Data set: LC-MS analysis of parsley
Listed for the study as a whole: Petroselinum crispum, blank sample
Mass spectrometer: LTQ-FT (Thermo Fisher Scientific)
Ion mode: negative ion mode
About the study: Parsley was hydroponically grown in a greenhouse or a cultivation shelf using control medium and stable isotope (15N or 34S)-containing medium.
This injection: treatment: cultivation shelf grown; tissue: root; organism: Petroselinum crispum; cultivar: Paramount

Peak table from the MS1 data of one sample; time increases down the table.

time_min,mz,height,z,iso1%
85.20,729.459,2.4e4,1,55
85.20,619.374,1.8e4,-,-
85.20,341.224,1.2e4,-,-
85.20,277.144,1.0e4,-,-
85.20,614.744,6.3e3,-,-
85.24,470.266,4.5e4,1,29
85.24,719.431,1.4e4,1,55
85.24,529.301,1.2e4,-,-
85.24,585.429,8.4e3,-,-
85.50,1250.411,1.3e4,-,-
85.58,551.299,3.5e4,1,27
85.58,644.364,3.2e4,-,-
85.58,515.322,2.0e4,1,38
85.58,578.318,1.9e4,1,32
85.70,784.449,1.1e4,1,47
85.75,822.404,9.3e3,1,54
85.75,935.291,6.4e3,-,-
85.81,561.207,1.6e4,1,29
85.81,535.352,7.0e3,-,-
85.90,399.145,1.4e4,-,-
85.97,453.168,6.8e3,-,-
86.49,411.235,6.8e3,-,-
86.58,429.297,4.3e4,1,22
86.58,436.213,2.2e4,-,-
86.58,359.262,1.5e4,-,-
86.58,536.309,1.4e4,-,-
86.66,403.252,2.2e4,1,21
86.66,269.082,1.9e4,-,-
86.66,649.140,1.9e4,-,-
86.66,504.299,1.9e4,-,-
86.66,357.246,1.9e4,1,25
86.66,271.228,1.7e4,-,-
86.66,570.197,1.5e4,-,-
86.66,299.259,1.3e4,-,-
86.66,747.090,8.6e3,-,-
86.66,387.114,8.0e3,-,-
86.66,481.136,6.1e3,-,-
86.70,181.072,5.3e4,-,-
86.70,453.271,3.9e4,1,34
86.70,391.288,2.5e4,1,24
86.70,313.238,1.4e4,-,-
86.70,1076.414,1.4e4,-,-
86.70,1061.443,1.3e4,-,-
86.70,750.213,1.2e4,-,-
86.70,517.721,1.2e4,-,-
86.70,315.254,1.2e4,-,-
86.70,341.109,1.1e4,-,-
86.70,405.267,1.0e4,-,-
86.70,563.141,9.9e3,-,-
86.70,251.071,9.3e3,-,-
86.70,435.241,8.4e3,-,-
86.70,1124.125,8.1e3,-,-
86.70,299.223,8.0e3,-,-
86.70,605.149,7.9e3,-,-
86.70,255.197,7.8e3,-,-
86.70,561.198,7.3e3,-,-
86.70,389.235,7.0e3,-,-
86.70,375.257,6.9e3,-,-
86.70,610.571,6.1e3,-,-
86.70,311.223,6.1e3,-,-
86.76,421.262,3.6e4,1,29
86.76,738.506,2.9e4,1,38
86.76,804.506,2.6e4,1,46
86.76,243.196,2.4e4,-,-
86.76,305.175,1.4e4,-,-
86.76,562.077,1.2e4,-,-
86.76,516.975,1.1e4,-,-
86.76,967.423,1.1e4,-,-
86.76,329.232,9.8e3,-,-
86.76,257.212,9.8e3,-,-
86.76,339.235,7.7e3,-,-
86.76,563.838,7.2e3,-,-
86.76,201.019,6.7e3,-,-
86.81,389.272,2.1e4,1,35
86.81,407.282,1.6e4,-,-
86.81,310.114,1.5e4,-,-
86.81,674.406,1.4e4,-,-
86.81,314.212,1.2e4,-,-
86.81,964.835,1.2e4,-,-
86.81,562.955,1.0e4,-,-
86.87,561.328,1.0e5,1,33
86.87,358.202,2.9e4,1,26
86.87,331.248,1.5e4,-,-
86.87,612.648,1.1e4,-,-
86.87,472.307,8.5e3,-,-
86.87,241.180,6.4e3,-,-
86.92,490.321,8.8e3,-,-
86.92,675.755,7.3e3,-,-
86.98,372.218,6.2e4,1,24
86.98,529.301,1.5e4,-,-
87.03,578.260,1.1e5,1,29
87.03,822.442,2.9e4,1,48
87.03,790.415,8.9e3,-,-
87.09,495.223,2.3e4,1,27
87.09,449.215,8.3e3,-,-
87.17,485.194,8.7e4,1,30
87.17,512.213,4.1e4,1,26
87.17,609.210,2.0e4,1,34
87.17,418.195,1.9e4,-,-
87.17,639.284,7.2e3,-,-
87.43,284.202,7.8e3,-,-
87.49,746.390,2.7e4,1,43
87.49,295.228,6.9e3,-,-
87.49,561.203,6.1e3,-,-
87.61,520.268,1.9e4,1,29
87.61,551.214,8.6e3,-,-
87.61,519.214,7.5e3,-,-
87.61,967.428,6.4e3,-,-
87.68,399.181,5.7e4,1,23
87.68,593.224,5.7e4,1,34
87.68,339.160,4.9e4,1,21
87.68,888.303,2.6e4,1,50
87.68,517.244,1.7e4,-,-
87.68,357.170,1.6e4,1,26
87.68,355.191,1.5e4,-,-
87.68,903.378,1.2e4,-,-
87.68,661.395,1.0e4,1,60
87.68,938.462,9.3e3,-,-
87.68,1307.513,8.0e3,-,-
87.68,562.076,6.5e3,-,-
87.68,1120.628,6.4e3,-,-
87.74,313.181,1.0e4,-,-
87.89,521.219,1.1e4,1,38
88.21,981.434,9.1e3,-,-
88.26,243.196,9.9e3,-,-
88.36,471.238,8.6e3,-,-
88.36,507.214,7.5e3,-,-
88.45,517.244,2.8e4,1,29
88.45,534.234,6.3e3,-,-
89.11,342.207,4.8e4,1,27
89.23,869.360,1.0e4,1,53
89.23,823.368,1.0e4,-,-
89.27,836.406,6.2e3,-,-
89.56,540.330,1.4e4,1,29
89.63,453.168,7.7e4,1,23
89.63,480.187,3.9e4,1,27
89.63,417.191,3.2e4,1,24
89.63,546.234,1.8e4,1,33
89.63,463.197,1.5e4,-,-
89.63,835.391,1.4e4,1,66
89.63,175.025,1.4e4,-,-
89.75,788.400,6.4e4,1,51
89.80,370.202,8.5e4,1,23
89.80,537.328,1.7e4,1,29
89.80,741.410,1.1e4,1,55
89.80,552.281,1.1e4,-,-
89.80,180.067,7.5e3,-,-
89.80,778.474,6.3e3,-,-
89.86,526.975,1.0e4,-,-
89.93,504.308,2.9e4,1,29
90.11,877.480,9.4e3,1,39
90.11,603.347,6.7e3,-,-
90.16,391.288,9.9e3,-,-
90.21,819.406,1.4e4,1,48
90.27,806.405,2.0e4,1,50
90.27,331.249,6.9e3,-,-
90.63,727.411,8.6e3,-,-
90.63,466.293,8.4e3,-,-
90.81,555.266,7.5e3,-,-
90.90,877.485,7.8e3,-,-
90.98,822.399,4.0e4,1,48
90.98,836.414,1.9e4,1,42
91.17,505.301,6.5e3,-,-
91.23,494.325,1.2e4,1,25
91.35,471.238,3.7e4,1,25
91.35,534.234,1.8e4,1,33
91.35,507.215,1.7e4,1,29
91.35,537.327,6.7e3,-,-
91.41,517.244,4.7e4,1,34
91.41,600.282,7.8e3,-,-
91.41,426.241,7.1e3,-,-
91.48,432.186,8.0e3,-,-
91.56,359.262,7.5e3,-,-
91.70,430.973,1.1e5,1,9
91.70,806.404,5.5e4,1,49
91.95,563.343,1.7e4,1,34
92.63,517.244,4.1e4,1,29
92.63,507.215,1.7e4,1,27
92.63,534.234,1.5e4,1,33
92.63,374.179,1.4e4,1,20
92.63,426.242,7.2e3,-,-
92.63,453.226,6.7e3,-,-
92.69,471.239,3.7e4,1,28
92.69,600.283,9.6e3,1,31
92.94,257.212,9.2e3,-,-
93.35,623.367,1.7e4,1,40
93.35,822.396,8.6e3,1,46
93.35,608.318,6.6e3,1,31
93.42,530.302,1.1e4,-,-
93.42,557.319,1.1e4,-,-
93.49,1035.663,2.2e4,1,52
93.49,480.309,1.9e4,1,27
93.56,825.369,2.0e4,1,45
93.56,871.371,2.0e4,-,-
93.65,583.366,1.3e4,-,-
93.95,1061.680,6.6e3,1,59
94.09,566.346,9.4e4,1,31
94.26,563.379,1.3e4,-,-
94.54,622.372,6.8e3,-,-
94.86,521.311,2.4e4,1,35
